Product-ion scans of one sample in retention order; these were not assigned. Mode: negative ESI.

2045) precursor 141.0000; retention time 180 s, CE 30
strong (>30%): 86.3655

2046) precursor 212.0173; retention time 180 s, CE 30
strong (>30%): 140.9998 146.0958 148.1115
medium (5-30%): 92.0489 134.0266 136.0421 156.0109

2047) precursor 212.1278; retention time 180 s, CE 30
strong (>30%): 140.9998 146.0957 148.1115
medium (5-30%): 92.0489 134.0265 136.0421 156.0111

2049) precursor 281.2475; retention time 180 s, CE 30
strong (>30%): 281.2473
weak (<5%): 70.3100

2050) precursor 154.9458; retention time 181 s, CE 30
strong (>30%): 154.9458
weak (<5%): 72.9914 148.8798

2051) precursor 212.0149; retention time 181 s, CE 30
strong (>30%): 92.0490 140.9998 146.0959 148.1116
medium (5-30%): 134.0263 136.0420 156.0108

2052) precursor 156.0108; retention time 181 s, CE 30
strong (>30%): 92.0489 156.0108
weak (<5%): 78.9714 79.9794

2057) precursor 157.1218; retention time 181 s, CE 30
strong (>30%): 157.1217
medium (5-30%): 113.9246
weak (<5%): 93.0522 96.9745 98.9376 113.0956

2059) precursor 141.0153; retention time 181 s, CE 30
strong (>30%): 85.3263 91.5109 104.7959 112.8160 138.7713

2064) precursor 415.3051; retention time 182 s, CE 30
strong (>30%): 314.8725
medium (5-30%): 74.1864 105.3765 125.7098 144.6748 332.8835 378.8638

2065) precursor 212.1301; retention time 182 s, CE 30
strong (>30%): 92.0489 146.0958 148.1115
medium (5-30%): 134.0264 136.0420 141.0000 156.0110 212.1335

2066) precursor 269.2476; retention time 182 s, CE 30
strong (>30%): 269.2475
weak (<5%): 269.1773 269.3360

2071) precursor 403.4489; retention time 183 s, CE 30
strong (>30%): 102.9372 117.9975 237.0142 254.2935 304.2039

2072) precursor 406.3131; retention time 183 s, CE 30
strong (>30%): 74.9076 91.9240 203.1151 285.8913

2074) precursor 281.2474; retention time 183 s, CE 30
strong (>30%): 281.2474
weak (<5%): 70.3099

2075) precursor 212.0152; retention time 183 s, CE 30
strong (>30%): 140.9998 146.0958 148.1115
medium (5-30%): 92.0489 134.0263 136.0422 156.0108

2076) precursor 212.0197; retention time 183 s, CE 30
strong (>30%): 92.0489 140.9998 146.0958 148.1115
medium (5-30%): 134.0265 136.0423 156.0108

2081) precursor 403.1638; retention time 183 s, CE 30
strong (>30%): 197.3056 304.2094
medium (5-30%): 70.5255 102.4214 118.1926 119.0385 148.3496

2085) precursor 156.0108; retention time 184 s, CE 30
strong (>30%): 92.0489 156.0108
weak (<5%): 78.9717 79.9794

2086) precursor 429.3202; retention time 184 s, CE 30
strong (>30%): 75.6164 123.4955 230.4656 305.0349 309.6931

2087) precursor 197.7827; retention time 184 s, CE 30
strong (>30%): 132.0803 134.0965 187.0239

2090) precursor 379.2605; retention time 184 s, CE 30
strong (>30%): 281.2480
medium (5-30%): 225.2240 283.2632 285.9353 351.3015

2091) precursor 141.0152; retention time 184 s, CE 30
strong (>30%): 85.6608 123.2369

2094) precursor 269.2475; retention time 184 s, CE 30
strong (>30%): 269.2474
weak (<5%): 197.6818

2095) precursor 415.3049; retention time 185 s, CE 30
strong (>30%): 314.8713 378.8644
medium (5-30%): 153.0414 256.7504 332.8836 354.8689

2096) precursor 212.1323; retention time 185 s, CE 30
strong (>30%): 92.0489 140.9998 146.0959 148.1116
medium (5-30%): 134.0263 136.0420 156.0109

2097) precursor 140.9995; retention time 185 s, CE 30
strong (>30%): 75.9563 77.0077 80.8847 81.0565 88.0721 90.1080 94.8904 96.9320 112.9395 114.9256 133.1143 133.8569 135.1626

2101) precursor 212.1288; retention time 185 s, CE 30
strong (>30%): 92.0489 140.9998 146.0958 148.1116
medium (5-30%): 134.0263 136.0420 156.0112

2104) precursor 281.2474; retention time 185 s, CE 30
strong (>30%): 281.2473
weak (<5%): 70.3099

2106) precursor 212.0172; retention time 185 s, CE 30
strong (>30%): 92.0490 140.9998 146.0958 148.1115
medium (5-30%): 134.0264 136.0421 156.0107 212.0139

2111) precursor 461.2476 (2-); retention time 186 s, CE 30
strong (>30%): 152.9941 279.2316
medium (5-30%): 78.9574 280.2347
weak (<5%): 489.2577 643.2636

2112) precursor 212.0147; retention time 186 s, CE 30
strong (>30%): 92.0489 140.9998 146.0958 148.1115
medium (5-30%): 134.0263 136.0421 156.0108 212.0118

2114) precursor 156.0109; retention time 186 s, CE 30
strong (>30%): 92.0489 156.0108
weak (<5%): 78.9717 79.9795 146.0541

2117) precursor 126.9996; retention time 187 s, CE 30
strong (>30%): 70.5733

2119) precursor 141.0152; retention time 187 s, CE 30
strong (>30%): 75.1004 78.0274 93.0343 95.9890 98.9542 103.8863 106.0148 115.0055 127.8716 129.0756 130.9844

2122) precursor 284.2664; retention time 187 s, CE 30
strong (>30%): 284.2665
weak (<5%): 87.9423 117.0785 162.0451

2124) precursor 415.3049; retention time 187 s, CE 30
strong (>30%): 314.8734
medium (5-30%): 279.2306 332.8856 378.8685

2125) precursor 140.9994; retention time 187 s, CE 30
strong (>30%): 76.9049 86.2856

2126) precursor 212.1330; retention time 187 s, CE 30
strong (>30%): 92.0490 140.9999 146.0958 148.1115
medium (5-30%): 136.0422 156.0108
weak (<5%): 134.0265

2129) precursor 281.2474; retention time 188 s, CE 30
strong (>30%): 281.2474
weak (<5%): 281.1734 281.3222 281.3411

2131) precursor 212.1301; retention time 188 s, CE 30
strong (>30%): 92.0490 140.9998 146.0958 148.1115
medium (5-30%): 134.0262 136.0421 156.0110

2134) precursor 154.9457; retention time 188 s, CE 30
strong (>30%): 154.9457
weak (<5%): 72.9918

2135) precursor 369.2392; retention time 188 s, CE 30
strong (>30%): 139.4210 159.2870 161.8572 203.7389

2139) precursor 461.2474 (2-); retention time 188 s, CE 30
strong (>30%): 152.9942 279.2315
medium (5-30%): 78.9574 280.2354
weak (<5%): 201.2795 279.2037 643.2636

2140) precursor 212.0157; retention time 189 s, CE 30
strong (>30%): 140.9998 146.0957 148.1115
medium (5-30%): 92.0489 136.0422 156.0107
weak (<5%): 134.0266

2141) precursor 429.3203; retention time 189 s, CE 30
strong (>30%): 79.0805 79.9186 105.0414 191.0995 244.7986 302.0988 304.1985 335.7962

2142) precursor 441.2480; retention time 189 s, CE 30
strong (>30%): 381.2273
medium (5-30%): 311.1497 358.8884
weak (<5%): 194.9384 203.1185 276.9400

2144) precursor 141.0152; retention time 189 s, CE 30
strong (>30%): 71.3170 141.0192

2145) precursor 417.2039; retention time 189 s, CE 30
strong (>30%): 87.3784 95.5076 113.3096 161.3643 188.3479 201.2797 252.8986

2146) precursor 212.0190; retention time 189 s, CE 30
strong (>30%): 140.9997 146.0958 148.1115
medium (5-30%): 92.0489 134.0260 136.0421 156.0110 198.0266

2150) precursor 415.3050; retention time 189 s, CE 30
strong (>30%): 314.8713
medium (5-30%): 187.2166 244.8755 255.2503 304.2019 378.8638

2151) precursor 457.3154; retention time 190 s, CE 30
strong (>30%): 197.0832 392.8501
medium (5-30%): 154.9458 172.9558 212.8641 241.3037 292.8900 304.2031 392.4026

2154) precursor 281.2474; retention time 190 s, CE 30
strong (>30%): 281.2473
weak (<5%): 281.1758 281.3237 281.3365

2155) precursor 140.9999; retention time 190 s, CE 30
strong (>30%): 76.1265 87.6431 112.7895 128.0270 133.1433

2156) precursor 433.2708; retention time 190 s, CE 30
strong (>30%): 107.1036 283.2620 328.1817 395.2154

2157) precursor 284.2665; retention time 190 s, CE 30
strong (>30%): 284.2664
weak (<5%): 71.0645 71.0695

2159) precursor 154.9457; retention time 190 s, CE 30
strong (>30%): 154.9457
weak (<5%): 90.2367 93.7223 96.1369

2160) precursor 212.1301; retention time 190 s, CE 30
strong (>30%): 140.9997 146.0958 148.1115
medium (5-30%): 92.0488 134.0263 136.0421 156.0109

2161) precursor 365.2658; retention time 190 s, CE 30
strong (>30%): 283.2630
medium (5-30%): 365.2656

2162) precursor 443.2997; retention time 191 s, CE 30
strong (>30%): 70.1906 118.6425 203.1177

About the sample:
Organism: Homo sapiens
MS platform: Thermo Q Exactive Plus Orbitrap
Material: jejunum lumen supernatant
Time: time point 10
Method: CSH, negative mode
Sample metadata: factor: Time point 10
Data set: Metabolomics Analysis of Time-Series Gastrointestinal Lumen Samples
